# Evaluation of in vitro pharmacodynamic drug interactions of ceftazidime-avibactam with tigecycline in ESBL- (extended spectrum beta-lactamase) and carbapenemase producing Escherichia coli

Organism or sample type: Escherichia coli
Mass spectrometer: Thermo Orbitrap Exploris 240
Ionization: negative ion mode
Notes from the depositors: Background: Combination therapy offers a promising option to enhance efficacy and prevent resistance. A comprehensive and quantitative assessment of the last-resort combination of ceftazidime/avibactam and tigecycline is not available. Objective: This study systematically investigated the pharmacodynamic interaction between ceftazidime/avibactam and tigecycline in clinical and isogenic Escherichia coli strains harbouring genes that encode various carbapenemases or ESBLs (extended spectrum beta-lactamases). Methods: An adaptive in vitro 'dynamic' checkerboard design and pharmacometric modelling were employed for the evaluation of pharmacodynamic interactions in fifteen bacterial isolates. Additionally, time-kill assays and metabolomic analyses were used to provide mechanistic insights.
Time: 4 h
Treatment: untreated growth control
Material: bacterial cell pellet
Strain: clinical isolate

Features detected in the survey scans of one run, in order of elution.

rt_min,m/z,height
12.42,134.8948,9.5e5
12.42,129.0195,2.0e5
12.42,247.0937,7.9e4
12.43,233.0780,1.2e6
12.43,196.8946,9.0e5
12.43,272.8833,7.5e5
12.43,195.9060,6.0e5
12.43,133.0144,5.2e5
12.43,192.9115,2.0e5
12.43,273.8832,1.4e5
12.43,260.0889,1.1e5
12.43,350.8610,8.3e4
12.43,160.0253,7.2e4
12.44,245.1144,1.3e5
12.45,290.0995,9.6e4
12.46,73.0296,4.6e5
12.46,182.9970,2.2e5
12.47,197.8951,1.1e6
12.47,178.8844,1.1e6
12.47,133.9919,1.1e5
12.48,412.8827,3.0e5
12.48,278.9497,1.5e5
12.48,232.9025,1.4e5
12.48,330.8795,1.4e5
12.48,334.8799,1.4e5
12.48,158.9255,1.1e5
12.48,352.8617,8.4e4
12.48,384.9460,7.4e4
12.49,61.0181,2.1e6
12.49,292.9235,5.3e5
12.49,314.9055,4.4e5
12.49,254.9134,3.9e5
12.49,216.9285,3.7e5
12.49,236.9028,1.5e5
12.49,434.8645,1.3e5
12.49,296.8202,1.3e5
12.49,428.8566,1.2e5
12.49,231.0624,1.2e5
12.49,179.8846,1.1e5
12.49,229.0120,9.8e4
12.49,180.9237,7.8e4
12.50,78.9591,1.7e6
12.50,194.9006,5.0e5
12.50,231.0987,3.1e5
12.50,178.9728,2.3e5
12.50,213.0882,1.6e5
12.50,329.0758,9.8e4
12.51,174.9471,7.0e5
12.51,60.0173,1.1e5
12.51,532.8411,1.0e5
12.51,548.8153,7.7e4
12.52,152.9864,4.3e5
12.52,198.9180,1.4e5
12.52,198.9834,8.9e4
12.53,314.8802,1.1e5
12.54,274.8723,5.3e5
12.54,184.9858,1.3e5
12.54,207.9922,9.6e4
12.54,450.8385,9.2e4
12.54,275.8722,8.3e4
12.55,73.0295,4.5e5
12.55,166.9752,1.3e5
12.55,352.8502,1.0e5
12.56,252.9244,8.9e4
12.58,61.0182,1.9e6
12.58,336.8877,1.2e5
12.58,234.9138,9.6e4
12.59,191.0199,1.1e6
12.59,196.9024,7.7e4
12.60,272.8833,7.6e5
12.60,195.9059,5.3e5
12.60,205.0354,1.4e5
12.60,350.8610,9.0e4
12.61,73.0295,4.1e5
12.61,273.8831,1.5e5
12.62,236.9529,5.3e5
12.62,192.9115,1.7e5
12.63,133.0144,6.0e5
12.64,106.0412,2.5e5
12.65,217.0831,8.8e4
12.66,73.0295,4.3e5
12.66,270.1573,7.9e4
12.68,62.7836,7.4e4
12.69,165.0194,3.1e5
12.70,134.8948,8.3e5
12.70,587.0296,1.8e5
12.70,62.7837,1.3e5
12.70,448.0044,1.3e5
12.70,685.0061,8.8e4
12.70,603.0036,8.2e4
12.71,545.9809,8.2e4
12.74,96.9697,2.1e6
12.74,618.0852,3.5e5
12.75,259.0225,9.5e4
12.76,73.0295,4.6e5
12.76,133.0144,4.4e5
12.76,420.0221,9.9e4
12.77,322.0448,1.2e6
12.77,83.0251,4.6e5
12.77,168.9814,2.6e5
12.77,106.0412,2.1e5
12.79,147.0300,3.8e5
12.82,96.9696,1.4e6
12.82,65.0146,1.7e5
12.83,366.9902,1.0e5
12.85,194.9059,1.8e6
12.85,249.0266,3.3e5
12.85,124.0197,1.4e5
12.85,246.0337,8.2e4
12.86,134.8949,4.7e5
12.86,269.0128,2.3e5
12.86,246.0275,1.9e5
12.86,219.0624,1.2e5
12.87,261.0381,4.0e5
12.87,233.0780,3.2e5
12.88,73.0295,4.5e5
12.88,133.0144,3.7e5
12.88,179.0383,1.7e5
12.88,284.9867,7.8e4
12.91,338.5444,8.2e5
12.92,678.0949,2.3e5
12.93,61.0181,2.0e6
12.95,259.0225,1.3e5
12.95,122.9799,8.0e4
12.96,115.0038,7.3e5
12.96,172.9580,2.8e5
12.96,71.0139,2.5e5
12.96,106.0411,1.7e5
12.96,314.9305,9.9e4
12.99,61.0181,1.9e6
12.99,96.9697,8.6e5
12.99,289.0330,1.6e5
13.02,89.0245,3.9e5
13.03,134.8950,3.8e5
13.05,194.9059,1.4e6
13.05,73.0295,4.4e5
13.09,173.0092,2.5e5
13.09,362.0512,2.3e5
13.09,288.9090,7.8e4
13.10,639.1086,1.3e6
13.10,189.0518,4.9e5
13.10,232.9248,1.3e5
13.10,129.0194,1.2e5
13.10,355.9783,9.3e4
13.10,601.1618,8.5e4
13.11,61.0181,1.9e6
13.11,116.9286,4.3e5
13.13,286.9120,1.8e5
13.14,196.9944,1.5e5
13.15,134.8948,4.3e5
13.15,106.0412,1.9e5
13.15,242.1511,1.9e5
13.18,194.9060,1.2e6
13.18,89.0245,3.9e5
13.18,302.1471,1.2e5
13.19,73.0295,4.2e5
13.19,346.0271,7.5e4
13.22,61.0181,1.9e6
13.22,424.9774,7.9e4
13.23,402.9955,6.2e5
13.23,133.0144,2.5e5
13.24,172.9580,3.5e5
13.24,423.0304,1.0e5
13.25,61.0182,1.9e6
13.28,61.9890,1.6e5
13.30,73.0295,4.6e5
13.31,194.9059,1.3e6
13.31,146.9661,5.8e5
13.37,179.0383,1.8e5
13.38,141.0171,2.2e6
13.38,194.9059,1.4e6
13.38,274.1410,1.1e5
13.39,189.0882,9.2e4
13.40,89.0245,3.6e5
13.40,96.9602,3.5e5
13.40,531.2420,3.1e5
13.40,165.0194,2.7e5
13.42,73.0295,4.4e5
13.42,313.9311,2.4e5
13.42,106.0412,2.3e5
13.45,259.0225,3.2e5
13.47,191.0199,2.8e5
13.47,158.9393,2.6e5
13.47,205.0355,8.0e4
13.47,237.9531,7.7e4
13.47,117.9288,7.4e4
13.48,96.9602,1.4e6
13.48,134.8948,1.1e6
13.48,133.0144,5.1e5
13.48,195.9060,4.6e5
13.48,89.0245,3.7e5
13.48,165.0195,3.7e5
13.48,192.9115,1.6e5
13.48,133.9919,1.1e5
13.48,216.9095,8.4e4
13.48,170.8334,8.1e4
13.48,196.9024,7.3e4
13.49,61.0181,1.9e6
13.49,822.9606,2.0e5
13.49,439.0967,7.9e4
